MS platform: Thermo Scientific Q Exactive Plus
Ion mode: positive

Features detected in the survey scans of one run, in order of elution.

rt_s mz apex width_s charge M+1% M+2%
648 623.8907 1.5e6 4 - - -
648 506.3252 1.4e6 4 - - -
648 619.6341 1.4e6 3 - - -
648 611.1206 1.3e6 3 - - -
648 615.3775 1.3e6 4 2 47 -
648 623.6397 1.2e6 4 2 87 -
648 628.6486 1.2e6 4 - - -
648 615.1265 1.1e6 4 2 88 -
648 635.0600 1.0e6 4 3 96 -
648 489.0982 9.5e5 4 - - -
648 610.8694 9.1e5 4 2 91 -
648 619.3834 8.8e5 4 2 113 -
648 502.7192 8.6e5 4 - - -
648 506.5259 8.5e5 4 - - -
648 492.5032 7.8e5 4 - - -
648 499.3137 7.4e5 3 - - -
648 495.9086 7.4e5 4 - - -
648 492.3024 7.3e5 3 - - -
648 489.2989 7.1e5 3 - - -
648 488.8975 7.1e5 3 - - -
648 502.9199 6.5e5 3 - - -
648 499.1133 6.4e5 4 - - -
648 492.7040 6.1e5 3 - - -
648 495.7079 5.9e5 4 - - -
648 502.5185 5.9e5 4 - - -
648 605.1218 5.5e5 6 2 75 -
648 600.8656 5.2e5 6 2 68 -
648 499.5147 5.0e5 4 - - -
648 496.1093 5.0e5 4 - - -
648 629.3848 5.0e5 3 3 63 -
648 620.1354 4.9e5 4 - - -
648 624.3945 4.9e5 4 - - -
648 591.1106 4.7e5 6 - - -
648 611.6228 4.6e5 4 - - -
648 596.6093 4.5e5 5 2 87 -
648 480.8038 4.4e5 4 - - -
648 506.7264 4.4e5 3 - - -
649 605.3727 7.2e5 4 - - -
649 614.3378 7.0e5 7 2 65 -
649 596.8595 5.7e5 4 1 23 -
649 601.1162 5.1e5 5 - - -
649 592.6029 4.9e5 4 - - -
650 651.3741 3.7e6 4 2 66 -
650 585.3351 1.7e6 6 2 52 -
650 620.3849 1.2e6 10 2 73 -
650 642.8609 1.2e6 4 2 69 -
650 634.3475 7.3e5 4 2 68 -
651 514.9297 2.9e6 3 - - -
651 639.1537 2.4e6 4 - - -
651 514.7290 2.1e6 4 - - -
651 515.1302 1.9e6 3 - - -
651 638.9027 1.8e6 3 2 96 -
651 620.6355 1.4e6 6 - - -
651 626.3837 1.1e6 3 2 41 -
651 630.6404 1.1e6 3 2 44 -
651 634.8968 1.1e6 3 - - -
651 515.3308 1.0e6 3 - - -
651 622.1273 9.9e5 3 - - -
651 511.5244 9.3e5 3 - - -
651 630.3893 9.1e5 3 2 80 -
651 508.1190 9.0e5 3 - - -
651 501.3085 8.9e5 4 - - -
651 626.1330 8.6e5 3 2 83 -
651 511.3238 8.6e5 3 - - -
651 634.6462 8.5e5 3 2 90 -
651 639.6552 8.4e5 3 - - -
651 497.7026 8.2e5 3 - - -
651 497.9033 8.2e5 4 - - -
651 511.7252 8.1e5 3 - - -
651 621.8760 8.1e5 3 2 76 -
651 504.7137 7.8e5 3 - - -
651 501.1077 7.5e5 3 - - -
651 504.5131 6.9e5 3 - - -
651 501.5090 6.6e5 4 - - -
651 504.9144 6.5e5 3 - - -
651 498.1040 5.9e5 4 - - -
651 508.3202 5.5e5 3 - - -
651 507.9187 5.3e5 4 - - -
651 616.3796 5.1e5 6 - - -
651 616.1285 4.8e5 6 2 83 -
651 602.1170 4.5e5 6 - - -
651 621.1376 4.4e5 6 - - -
651 649.7353 7.2e5 4 3 99 -
651 491.8103 5.8e5 5 - - -
651 492.0611 5.5e5 5 - - -
652 650.6617 6.3e5 4 - - -
652 645.6527 6.3e5 4 2 90 -
652 636.3508 6.2e5 8 2 61 -
652 507.1102 4.6e5 5 - - -
653 673.3871 3.8e6 5 2 60 -
653 523.7349 3.2e6 4 - - -
653 523.5342 2.4e6 4 - - -
653 523.9354 2.3e6 4 - - -
653 650.1602 1.8e6 4 - - -
653 649.9091 1.4e6 4 2 94 -
653 631.6420 1.3e6 6 - - -
653 524.1360 1.3e6 4 - - -
653 664.8739 1.2e6 5 2 61 -
653 520.3298 1.1e6 4 - - -
653 510.1137 1.1e6 4 1 16 -
